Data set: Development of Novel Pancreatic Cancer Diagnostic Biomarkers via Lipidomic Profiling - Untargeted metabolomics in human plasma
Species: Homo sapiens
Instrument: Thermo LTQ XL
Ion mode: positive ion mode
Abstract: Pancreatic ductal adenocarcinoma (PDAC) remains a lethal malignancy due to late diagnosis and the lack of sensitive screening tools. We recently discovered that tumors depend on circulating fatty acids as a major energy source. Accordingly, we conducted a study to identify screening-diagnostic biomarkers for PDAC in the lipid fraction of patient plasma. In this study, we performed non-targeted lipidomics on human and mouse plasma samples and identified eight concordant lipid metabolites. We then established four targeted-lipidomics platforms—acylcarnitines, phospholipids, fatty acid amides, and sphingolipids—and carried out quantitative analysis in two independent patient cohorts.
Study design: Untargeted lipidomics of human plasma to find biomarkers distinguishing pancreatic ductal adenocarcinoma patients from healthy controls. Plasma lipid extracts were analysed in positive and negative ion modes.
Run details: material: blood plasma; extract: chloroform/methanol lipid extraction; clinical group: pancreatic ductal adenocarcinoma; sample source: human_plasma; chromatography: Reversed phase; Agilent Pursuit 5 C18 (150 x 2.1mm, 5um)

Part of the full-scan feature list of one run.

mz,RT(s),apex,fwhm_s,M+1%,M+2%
121.122,3,4.1e7,7,-,-
260.192,15,6.3e5,4,-,-
83.046,31,7.0e5,4,-,-
260.193,57,6.6e5,7,-,-
121.122,60,5.9e7,57,-,-
62.068,61,6.9e5,4,-,-
80.947,66,1.3e6,2,-,-
279.218,67,6.7e6,7,34,-
116.070,67,2.7e6,11,-,-
203.052,67,7.4e6,10,-,-
258.213,67,4.7e6,8,32,-
301.140,69,1.3e7,15,-,-
118.086,69,4.3e6,13,-,-
114.066,69,1.9e6,11,-,-
83.046,69,9.9e6,11,-,-
219.026,71,3.2e6,10,-,-
281.171,71,3.1e6,16,-,-
83.021,72,2.1e6,5,-,-
302.143,72,2.2e6,13,-,-
90.976,73,4.2e6,10,-,-
317.114,73,3.9e6,12,-,-
158.963,73,3.4e6,10,-,-
226.951,73,3.1e6,7,-,-
242.925,73,1.8e6,5,-,-
106.950,73,1.7e6,5,-,-
166.086,77,2.8e6,14,-,-
157.083,77,2.3e6,15,-,-
132.101,78,1.1e7,15,-,-
284.055,81,1.2e6,2,-,-
145.017,82,1.2e6,7,-,-
205.075,83,1.4e6,6,-,-
280.161,83,1.2e6,4,-,-
229.140,87,5.7e6,11,-,-
185.114,87,1.7e6,9,-,-
207.158,88,6.0e6,6,-,-
163.132,88,3.2e6,6,-,-
224.185,89,2.6e6,5,-,-
359.203,90,2.3e6,4,-,-
391.229,90,2.0e6,3,-,-
259.190,92,3.5e6,5,-,-
61.064,93,1.3e7,160,-,-
103.111,95,2.1e7,157,-,-
121.122,96,4.7e7,46,7,-
259.110,96,6.1e6,7,-,-
259.180,97,3.2e6,4,-,-
398.240,100,8.6e6,18,22,-
377.262,101,6.9e6,12,-,-
376.258,102,3.1e7,12,-,-
393.285,102,2.3e7,16,23,-
79.075,103,4.5e6,117,-,-
205.074,111,1.9e6,78,-,-
135.101,111,1.3e6,74,-,-
145.017,112,1.5e6,77,-,-
157.083,129,6.7e5,16,-,-
260.236,133,3.9e6,8,-,-
104.115,136,1.6e6,94,-,-
121.122,142,4.5e7,30,-,-
302.143,159,1.1e6,54,-,-
288.289,167,5.0e6,9,-,-
313.142,171,1.2e6,2,-,-
259.190,172,2.9e7,7,15,-
281.171,172,8.5e6,7,13,-
276.216,172,2.7e6,6,-,-
185.116,172,2.5e6,7,-,-
149.023,175,4.0e6,53,-,-
279.158,176,2.9e7,54,16,-
301.140,176,1.1e7,20,16,-
260.236,176,4.2e6,5,-,-
205.085,177,6.2e6,53,-,-
415.292,183,1.4e6,2,-,-
393.310,183,3.3e7,5,25,-
288.289,183,4.5e6,8,-,-
290.283,186,5.0e6,8,-,-
199.169,196,8.8e7,6,13,-
287.221,196,6.3e7,6,18,-
304.247,196,3.4e7,6,17,-
111.116,196,2.1e7,6,-,-
309.202,196,2.1e7,7,16,-
104.115,201,1.2e6,29,-,-
301.140,202,8.3e6,27,17,-
281.171,202,1.2e6,24,-,-
468.307,208,2.3e6,4,-,-
135.101,208,9.2e5,24,-,-
494.323,216,3.1e6,4,-,-
316.320,223,3.8e6,10,-,-
275.257,223,8.5e5,2,-,-
544.338,225,2.4e6,5,-,-
520.338,227,7.4e6,5,26,-
303.231,228,4.1e6,4,-,-
214.252,231,1.1e6,6,-,-
344.257,233,3.2e6,3,-,-
327.231,233,2.5e6,3,-,-
288.267,233,1.6e6,6,-,-
518.319,236,1.3e6,7,-,-
104.115,236,9.6e5,11,-,-
496.337,238,2.8e7,7,26,-
280.249,242,2.3e6,2,-,-
522.353,244,1.2e7,5,29,-
279.158,247,1.8e7,65,16,-
230.247,247,6.1e6,16,-,-
316.320,247,4.1e6,7,-,-
301.140,247,3.8e6,35,-,-
205.085,247,3.6e6,25,-,-
318.314,247,2.1e6,8,-,-
283.262,248,1.3e6,2,-,-
256.262,250,2.0e7,3,18,-
325.309,250,7.8e6,15,23,-
343.319,250,5.2e6,11,-,-
480.343,250,2.2e6,2,-,-
365.301,250,1.7e6,9,-,-
510.354,253,1.5e6,2,-,-
482.359,254,2.9e6,3,-,-
304.260,255,2.5e6,3,-,-
282.278,256,3.5e7,7,20,-
228.231,256,1.6e7,4,15,-
269.226,256,3.3e6,4,-,-
270.278,256,3.2e6,4,-,-
199.168,261,1.6e6,19,-,-
283.274,262,1.1e7,3,19,-
374.325,263,1.7e6,2,-,-
546.351,264,3.0e6,3,-,-
122.125,264,1.4e6,23,-,-
524.368,266,1.7e7,5,27,-
298.309,268,1.0e7,4,21,-
242.247,271,4.8e6,4,-,-
270.278,272,1.7e7,4,19,-
324.325,273,1.3e6,2,-,-
334.309,274,1.5e6,2,-,-
149.023,276,4.3e6,23,-,-
413.265,277,6.1e6,8,25,-
306.276,277,2.2e6,2,-,-
284.294,278,7.3e6,3,19,-
391.283,279,3.4e7,12,26,-
473.316,281,2.3e6,3,-,-
310.309,282,9.0e6,3,19,-
371.315,282,5.3e6,7,-,-
332.291,282,2.6e6,2,-,-
312.325,284,4.1e6,4,-,-
298.309,285,3.2e6,3,-,-
256.262,286,5.0e7,5,19,-
336.325,289,6.9e6,3,23,-
311.304,290,1.1e7,4,17,-
199.168,290,9.2e5,20,-,-
122.125,293,1.1e6,24,-,-
326.340,297,1.1e7,4,22,-
270.278,299,5.2e6,4,-,-
282.278,299,1.6e6,5,-,-
298.309,301,1.6e7,4,21,-
352.356,302,1.0e6,3,-,-
312.325,303,1.1e6,3,-,-
301.140,305,2.2e6,26,-,-
287.220,305,5.2e5,2,-,-
135.101,305,6.4e5,3,-,-
360.322,308,5.8e6,5,22,-
675.674,308,1.9e6,4,-,-
338.340,309,4.2e7,6,25,3
435.358,309,1.8e7,5,27,-
457.340,309,1.6e6,4,-,-
323.233,309,1.6e6,4,-,-
98.984,309,9.4e5,2,-,-
122.125,313,9.2e5,46,-,-
340.356,313,5.6e6,4,21,-
407.384,313,1.7e6,14,-,-
391.283,313,1.3e6,32,-,-
366.321,315,1.0e6,4,-,-
284.293,317,3.6e7,6,20,2
298.309,320,1.2e6,5,-,-
340.320,321,6.5e5,4,-,-
372.292,322,5.0e5,5,-,-
260.193,322,4.6e5,11,-,-
308.293,331,2.3e6,4,-,-
400.340,331,1.5e6,16,-,-
199.168,331,7.0e5,53,-,-
287.221,332,6.1e5,19,-,-
301.140,332,3.2e6,54,-,-
281.171,332,6.3e5,21,-,-
135.101,332,5.9e5,58,-,-
429.371,335,1.6e6,4,-,-
242.283,338,4.9e6,16,17,-
340.356,338,2.5e6,4,-,-
366.371,340,2.1e6,4,-,-
258.278,341,2.5e7,28,-,-
675.542,343,8.1e5,4,-,-
442.352,350,1.8e6,5,-,-
312.325,350,5.6e5,2,-,-
701.557,350,7.8e5,5,-,-
302.143,354,4.5e5,6,-,-
259.281,355,4.3e6,28,-,-
426.356,355,9.4e5,21,-,-
536.429,355,9.0e5,26,-,-
281.171,355,5.5e5,22,-,-
287.220,355,4.6e5,15,-,-
302.143,361,4.6e5,4,-,-
209.051,362,4.2e5,21,-,-
368.351,363,4.5e5,4,-,-
780.552,368,5.4e5,4,-,-
104.114,369,3.1e5,27,-,-
260.192,371,2.9e5,4,-,-
195.035,371,2.7e5,7,-,-
680.477,374,3.3e5,4,-,-
663.451,375,1.2e6,6,42,-
703.572,378,2.5e6,5,43,8
806.566,383,4.4e5,7,52,-
732.550,385,3.9e5,4,-,-
379.352,385,2.8e6,7,21,-
782.567,389,8.5e5,7,45,-
758.566,396,1.0e6,9,44,11
260.192,398,1.3e5,5,-,-
272.294,402,2.5e5,5,-,-
258.278,402,3.2e6,8,17,-
301.140,402,1.3e6,6,-,-
209.051,402,3.3e5,13,-,-
494.564,402,3.2e5,6,-,-
281.171,402,3.2e5,5,-,-
287.220,402,2.8e5,7,-,-
391.283,402,2.7e5,3,-,-
260.192,402,2.4e5,11,-,-
429.371,404,2.3e5,3,-,-
452.480,411,5.2e5,6,-,-
784.582,412,1.8e6,7,43,-
369.350,414,8.3e5,4,-,-
810.599,414,3.6e5,3,-,-
742.571,415,5.3e5,4,-,-
768.587,416,1.2e6,4,52,-
149.023,417,1.1e6,11,-,-
391.282,417,5.5e5,10,-,-
279.158,418,6.2e6,11,17,-
205.085,418,1.2e6,7,-,-
301.140,418,1.9e6,7,17,-
259.189,418,1.8e6,14,-,-
199.168,418,4.3e5,14,-,-
209.051,418,3.3e5,6,-,-
281.171,419,4.2e5,5,-,-
287.220,419,3.1e5,4,-,-
731.603,421,2.9e5,3,-,-
760.583,427,1.1e6,9,46,11
810.597,435,6.1e5,6,47,-
259.281,437,2.4e5,7,-,-
195.035,437,2.0e5,9,-,-
391.282,437,1.9e5,3,-,-
260.192,437,1.9e5,8,-,-
786.598,440,7.8e5,11,-,-
787.602,444,3.5e5,9,-,-
301.140,450,3.8e6,9,17,-
281.171,451,7.1e5,10,-,-
272.294,451,6.6e5,11,-,-
259.281,451,4.4e5,6,-,-
260.192,451,3.5e5,4,-,-
812.614,457,5.0e5,7,-,-
480.512,461,3.0e6,10,33,-
259.189,464,2.9e6,35,-,-
279.158,465,1.1e7,19,18,-
205.085,465,2.0e6,19,-,-
391.283,465,7.6e5,18,-,-
199.168,465,5.7e5,74,-,-
304.247,465,4.2e5,16,-,-
149.023,465,1.8e6,19,-,-
287.221,468,5.1e5,22,-,-
135.101,468,4.9e5,47,-,-
260.193,469,4.4e5,23,-,-
494.528,477,3.0e5,4,-,-
788.615,481,6.5e5,10,44,-
157.083,494,4.0e5,5,-,-
122.125,495,4.6e5,5,-,-
271.318,497,8.9e5,16,-,-
270.315,499,4.8e6,16,-,-
286.309,508,2.1e7,41,19,-
564.460,509,8.8e5,28,-,-
647.456,517,5.5e5,5,-,-
508.543,524,3.2e6,10,37,-
122.125,528,5.2e5,12,-,-
199.168,531,4.6e5,8,-,-
157.083,534,5.4e5,28,-,-
309.202,536,4.5e5,12,-,-
463.446,542,6.7e6,8,27,-
122.125,544,4.5e5,5,-,-
122.125,552,4.7e5,14,-,-
199.168,578,4.6e5,36,-,-
199.168,590,4.6e5,9,-,-
259.281,593,5.7e5,5,-,-
537.578,600,6.1e5,6,-,-
536.574,602,1.6e6,12,-,-
258.278,607,3.6e6,107,-,-
280.161,610,1.7e6,550,-,-
391.283,610,8.0e5,496,-,-
205.085,612,2.0e6,553,-,-
199.168,621,4.4e5,6,-,-
259.281,643,6.4e5,12,-,-
185.092,661,4.4e5,7,-,-
199.168,676,4.3e5,49,-,-
413.265,690,4.5e5,8,-,-
122.125,693,4.4e5,3,-,-
287.312,694,1.0e6,6,-,-
413.265,698,4.3e5,6,-,-
122.125,703,4.4e5,4,-,-
287.313,709,1.2e6,32,-,-
199.168,717,4.1e5,20,-,-
413.265,720,4.3e5,34,-,-
122.125,725,4.3e5,2,-,-
287.313,731,9.5e5,17,-,-
122.125,735,4.4e5,8,-,-
199.168,736,4.2e5,23,-,-
367.335,760,7.3e5,15,-,-
533.524,808,1.8e6,14,31,-
304.247,821,3.5e5,6,-,-
199.169,835,4.5e5,283,-,-
304.247,835,3.9e5,13,-,-
304.247,849,3.8e5,9,-,-
185.092,849,5.1e5,331,-,-
301.140,857,1.0e7,368,-,-
281.171,857,1.9e6,503,-,-
122.125,859,4.7e5,80,-,-
302.143,868,1.8e6,356,-,-
304.247,873,3.7e5,15,-,-
309.203,875,8.2e5,372,-,-
287.220,876,4.3e5,259,-,-
413.265,889,5.3e5,142,-,-
304.247,889,3.6e5,13,-,-
260.192,919,3.3e5,5,-,-
369.350,925,6.3e5,39,-,-
304.247,965,4.0e5,37,-,-
413.265,999,4.8e5,86,-,-
304.247,999,3.4e5,5,-,-
209.051,1030,9.2e5,551,-,-
195.035,1035,6.0e5,19,-,-
466.533,1043,1.2e6,11,-,-
135.101,1048,5.4e5,10,-,-
83.046,1052,4.2e6,11,-,-
226.951,1052,2.7e6,8,-,-
90.976,1052,2.4e6,8,-,-
158.963,1052,2.4e6,9,-,-
118.122,1052,7.4e5,8,-,-
134.117,1052,6.3e5,2,-,-
157.083,1053,1.0e6,26,-,-
104.115,1054,7.6e5,18,-,-
191.032,1057,3.2e6,3,-,-
189.096,1060,3.3e7,8,10,14
205.074,1060,2.9e7,10,8,-
145.017,1060,2.3e7,10,-,-
129.039,1060,7.7e6,9,-,-
191.022,1060,4.4e6,6,-,-
259.019,1060,3.1e6,4,-,-
177.043,1060,2.6e6,10,-,-
274.974,1060,1.6e6,8,-,-
303.077,1060,1.5e6,4,-,-
147.050,1060,1.4e6,3,-,-
161.065,1060,6.3e6,8,-,-
121.122,1068,3.4e7,28,-,-
121.122,1074,3.9e7,12,-,-
121.122,1081,4.4e7,5,-,-
199.168,1083,5.0e5,7,-,-
191.022,1083,4.9e5,3,-,-
121.122,1089,4.2e7,5,-,-
121.122,1095,4.4e7,10,-,-
199.168,1100,5.1e5,9,-,-
121.122,1107,5.5e7,11,-,-
121.122,1115,4.4e7,4,-,-
199.168,1116,6.0e5,8,-,-
121.122,1119,4.5e7,2,-,-
121.122,1128,4.5e7,9,-,-
121.122,1132,4.2e7,5,-,-
121.122,1136,4.1e7,3,-,-
121.122,1142,5.2e7,23,-,-
121.122,1184,4.4e7,25,-,-
302.143,1184,6.3e5,5,-,-
121.122,1189,4.4e7,14,-,-
302.143,1196,6.5e5,12,-,-
